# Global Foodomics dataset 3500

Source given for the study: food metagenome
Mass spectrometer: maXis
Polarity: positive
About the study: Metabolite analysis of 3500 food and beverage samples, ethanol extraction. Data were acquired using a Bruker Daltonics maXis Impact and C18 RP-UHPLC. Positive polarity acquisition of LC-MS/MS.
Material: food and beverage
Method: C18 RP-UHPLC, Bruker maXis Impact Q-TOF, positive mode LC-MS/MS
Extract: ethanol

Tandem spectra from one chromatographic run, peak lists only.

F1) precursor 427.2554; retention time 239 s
m/e	INTENSITY
84.048	7
86.098	73
157.134	5
163.041	9
195.089	6
197.129	100
198.135	8
203.141	28
204.142	6
225.123	8
227.175	4
245.081	11
269.124	6
281.121	5
328.225	7
424.179	4
425.143	7
425.182	10

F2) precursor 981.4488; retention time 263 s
m/e	INTENSITY
147.044	6
163.038	5
177.054	5
213.090	6
293.157	26
311.164	26
312.168	5
329.175	100
330.178	21
331.189	12
491.225	8
492.234	4
493.241	5
513.199	5
977.467	4
978.437	4
979.349	6
979.426	8

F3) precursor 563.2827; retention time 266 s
m/e	INTENSITY
86.098	13
136.077	8
155.118	11
183.114	51
197.130	100
198.132	19
207.112	11
211.109	17
225.125	32
226.129	9
228.136	20
233.128	10
296.197	13
339.166	15
407.232	30
452.251	23
561.245	13
563.282	19

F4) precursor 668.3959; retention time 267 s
m/e	INTENSITY
86.098	27
163.039	8
199.180	10
227.176	7
241.079	5
284.123	10
312.120	34
313.125	7
397.210	67
398.211	17
425.204	100
426.209	27
510.296	11
538.288	37
539.292	9
651.371	4
665.313	5
666.261	6

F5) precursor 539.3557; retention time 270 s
m/e	INTENSITY
86.098	100
87.103	6
131.119	6
155.082	7
183.077	9
199.181	22
200.184	3
227.177	7
268.167	25
269.170	4
296.161	55
297.164	11
381.251	43
382.252	9
409.245	46
410.249	12
522.330	4
537.250	2

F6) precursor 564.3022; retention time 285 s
m/e	INTENSITY
70.068	7
86.099	9
120.079	12
151.125	27
163.038	9
177.054	8
195.090	12
207.113	90
208.120	10
245.114	100
246.111	7
302.138	8
358.197	34
359.200	11
561.260	9
562.192	10
562.250	8
562.323	11

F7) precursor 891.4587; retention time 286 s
m/e	INTENSITY
120.082	26
136.078	6
199.110	10
227.103	45
228.107	8
362.173	9
372.193	23
373.195	7
389.179	6
390.168	25
391.166	6
407.191	100
408.198	24
457.279	6
485.277	18
486.284	8
520.271	5
562.322	6

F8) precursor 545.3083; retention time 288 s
m/e	INTENSITY
70.068	4
114.128	4
151.079	3
151.123	31
163.038	3
183.149	3
191.072	5
207.070	3
207.113	100
208.115	9
226.120	41
227.121	4
292.205	4
320.200	3
339.204	15
340.199	4
542.241	4
543.226	6

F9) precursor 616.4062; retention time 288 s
m/e	INTENSITY
98.098	80
215.157	31
245.165	75
257.152	18
271.144	33
273.160	68
386.246	91
393.974	19
455.986	26
475.993	27
477.986	35
485.312	31
486.319	30
540.008	74
558.022	24
613.289	17
614.209	22
616.406	100

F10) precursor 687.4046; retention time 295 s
m/e	INTENSITY
99.045	4
155.084	3
163.039	4
177.064	4
182.119	3
197.129	3
352.139	3
378.158	4
491.286	4
544.352	6
590.359	10
592.359	3
684.261	5
684.335	4
685.221	6
685.263	7
685.371	3
687.405	100

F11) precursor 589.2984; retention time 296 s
m/e	INTENSITY
124.042	4
159.089	2
163.040	5
195.087	2
226.120	4
227.113	2
256.080	2
270.104	2
287.109	5
293.152	3
315.171	2
329.174	5
410.181	2
558.016	5
586.253	3
587.208	4
587.248	4
589.299	100

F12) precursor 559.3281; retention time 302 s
m/e	INTENSITY
86.099	12
166.087	9
177.058	16
191.071	67
195.083	13
221.131	37
226.121	18
267.172	11
336.151	31
339.204	16
363.122	11
403.246	10
449.239	100
450.242	14
542.196	11
556.232	9
557.211	17
557.296	13

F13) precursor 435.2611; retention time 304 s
m/e	INTENSITY
116.073	4
151.123	33
152.128	6
166.126	3
179.118	11
180.125	4
207.114	100
208.118	8
222.111	16
223.116	6
289.191	4
292.204	9
335.195	43
336.200	10
372.191	4
433.209	4
433.279	4
435.263	10

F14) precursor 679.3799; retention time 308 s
m/e	INTENSITY
120.082	8
137.065	5
148.113	4
163.039	6
177.057	10
191.071	8
232.100	4
314.150	5
341.140	4
357.145	5
392.229	5
409.135	5
607.355	4
676.287	6
676.342	5
677.261	10
677.365	9
679.380	100

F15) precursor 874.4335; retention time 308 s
m/e	INTENSITY
120.081	15
213.161	12
227.173	6
320.163	15
326.249	14
340.257	5
344.165	8
372.197	17
390.166	100
391.170	31
411.183	5
439.330	22
457.279	7
503.251	6
552.418	8
871.365	5
872.301	5
872.413	10

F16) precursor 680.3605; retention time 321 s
m/e	INTENSITY
120.083	6
136.077	4
494.272	5
567.280	26
568.283	11
677.231	5
677.357	4
678.232	5
678.294	7
678.349	14
680.363	100

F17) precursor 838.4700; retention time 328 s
m/e	INTENSITY
136.075	1
427.716	1
473.274	1
501.271	2
572.311	3
612.293	2
679.374	2
680.398	1
725.380	10
726.389	4
727.391	1
836.306	1
838.468	100

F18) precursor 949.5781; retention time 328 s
m/e	INTENSITY
263.175	7
320.166	3
369.185	3
602.415	3
630.419	7
632.433	4
946.435	4
947.331	3
947.405	4
947.476	3
949.576	100

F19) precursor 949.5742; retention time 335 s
m/e	INTENSITY
86.098	5
184.111	4
263.176	4
310.220	4
730.766	6
947.379	5
949.577	100

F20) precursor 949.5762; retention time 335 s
m/e	INTENSITY
163.037	3
263.175	8
309.228	2
320.164	5
338.209	2
580.208	2
602.429	3
630.427	8
946.435	3
947.456	3
947.584	3
949.574	100

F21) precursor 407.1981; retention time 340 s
m/e	INTENSITY
91.054	4
119.050	3
123.046	4
152.097	3
166.066	3
228.128	3
243.150	100
244.153	15
407.197	21

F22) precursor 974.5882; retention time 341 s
m/e	INTENSITY
970.495	4
972.544	4
974.588	100

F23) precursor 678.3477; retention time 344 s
m/e	INTENSITY
285.122	1
382.171	5
383.178	2
422.208	4
468.214	4
495.257	7
496.263	3
565.265	30
566.268	13
567.268	2
675.249	1
675.288	2
675.408	1
676.304	2
678.347	100

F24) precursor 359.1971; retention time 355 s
m/e	INTENSITY
82.067	7
121.101	12
131.085	6
138.129	100
139.131	6
172.114	37
173.112	5
285.195	22
331.201	68
332.202	10

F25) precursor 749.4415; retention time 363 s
m/e	INTENSITY
523.275	3
590.359	2
636.358	16
637.359	7
749.442	100

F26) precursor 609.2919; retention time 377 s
m/e	INTENSITY
107.087	4
117.069	2
119.086	47
120.090	5
129.054	5
133.066	3
135.081	24
136.083	3
138.068	4
147.066	2
194.118	5
195.089	100
196.091	11
197.087	2
281.140	4
415.212	6
437.194	8
438.198	3

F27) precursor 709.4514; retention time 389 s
m/e	INTENSITY
72.082	5
157.135	7
171.111	6
183.112	15
184.136	8
185.130	8
245.187	8
295.166	97
296.170	20
394.236	100
395.237	30
465.272	40
466.269	7
578.359	6

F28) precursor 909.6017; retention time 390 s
m/e	INTENSITY
154.125	13
182.118	62
295.204	98
296.204	19
366.276	17
394.271	76
395.267	12
477.308	98
478.315	34
495.318	58
496.320	16
576.374	100
577.377	45
594.390	44
595.389	14
665.425	93
666.428	55
778.508	21

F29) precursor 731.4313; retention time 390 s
m/e	INTENSITY
505.267	5
618.349	25
731.428	100

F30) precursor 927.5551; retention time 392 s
m/e	INTENSITY
155.083	39
325.216	77
326.225	23
377.183	100
378.188	43
438.299	65
439.296	28
622.031	27
665.437	24

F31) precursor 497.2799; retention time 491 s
m/e	INTENSITY
303.184	6
441.219	22
442.221	11
497.278	100

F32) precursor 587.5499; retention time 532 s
m/e	INTENSITY
558.017	5
587.548	100

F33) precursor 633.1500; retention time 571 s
m/e	INTENSITY
633.149	100

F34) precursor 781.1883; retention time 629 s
m/e	INTENSITY
781.187	100

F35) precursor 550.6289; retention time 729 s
m/e	INTENSITY
173.988	6
550.629	100

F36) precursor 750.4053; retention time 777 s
m/e	INTENSITY
237.979	3
295.894	5
317.874	7
386.908	3
693.347	6
709.379	100
710.382	56
711.378	52
712.384	18
713.373	4

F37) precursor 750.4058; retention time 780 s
m/e	INTENSITY
655.317	1
693.344	2
694.355	2
695.349	1
709.381	100
710.385	53
711.381	51
712.383	21
713.386	3

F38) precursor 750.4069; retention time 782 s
m/e	INTENSITY
295.896	2
317.870	1
408.885	1
693.339	3
694.346	1
709.380	100
710.384	56
711.379	53
712.381	18
713.389	3
714.390	1

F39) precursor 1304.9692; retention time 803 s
m/e	INTENSITY
230.897	3
264.870	3
622.035	7
681.944	4
701.961	100
702.966	18
703.959	45
704.960	5
705.985	6
711.962	13
713.966	4
1304.974	11

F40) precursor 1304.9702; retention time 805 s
m/e	INTENSITY
582.025	2
622.030	5
683.949	3
701.961	100
702.961	12
703.959	33
704.962	10
711.956	7
713.953	7
1304.972	11

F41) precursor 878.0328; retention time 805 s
m/e	INTENSITY
275.021	13
318.793	5
622.026	17
681.966	6
701.960	100
702.961	17
703.961	37
704.961	9
711.952	12
878.031	28

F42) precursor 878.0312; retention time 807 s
m/e	INTENSITY
275.023	10
277.016	4
582.006	4
622.024	8
681.942	4
701.961	100
702.960	18
703.957	54
704.945	5
705.975	4
711.956	7
713.954	4
878.035	21

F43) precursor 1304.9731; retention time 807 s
m/e	INTENSITY
622.027	9
681.967	3
701.959	100
702.901	3
702.966	13
703.961	50
704.965	7
705.976	3
711.961	8
713.950	4
1304.959	10

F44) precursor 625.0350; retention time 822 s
m/e	INTENSITY
331.957	1
393.971	2
413.978	2
415.973	1
455.990	2
475.995	3
477.991	5
540.006	11
541.009	2
558.018	4
622.029	100
623.032	18

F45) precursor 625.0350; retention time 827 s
m/e	INTENSITY
331.955	1
393.971	2
413.978	1
415.973	2
455.988	2
475.994	2
477.990	4
540.006	11
541.009	2
558.016	4
622.029	100
623.032	18

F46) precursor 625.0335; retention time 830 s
m/e	INTENSITY
331.953	1
351.961	1
393.971	2
413.978	2
415.972	2
455.988	2
475.994	3
477.990	5
540.006	12
541.010	1
558.017	4
622.029	100
623.032	18

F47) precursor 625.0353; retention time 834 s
m/e	INTENSITY
331.954	1
393.972	2
413.977	2
415.973	2
455.988	2
475.994	2
477.990	4
540.006	11
541.011	2
558.017	4
622.029	100
623.033	17

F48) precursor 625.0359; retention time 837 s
m/e	INTENSITY
331.954	1
393.971	3
413.977	2
415.973	1
455.988	2
475.993	2
477.989	4
540.006	12
541.010	1
558.016	4
622.029	100
623.032	17

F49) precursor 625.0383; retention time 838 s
m/e	INTENSITY
331.955	1
393.972	2
413.979	2
415.973	1
455.987	2
475.993	3
477.989	4
540.006	11
541.010	2
558.017	4
622.029	100
623.032	17
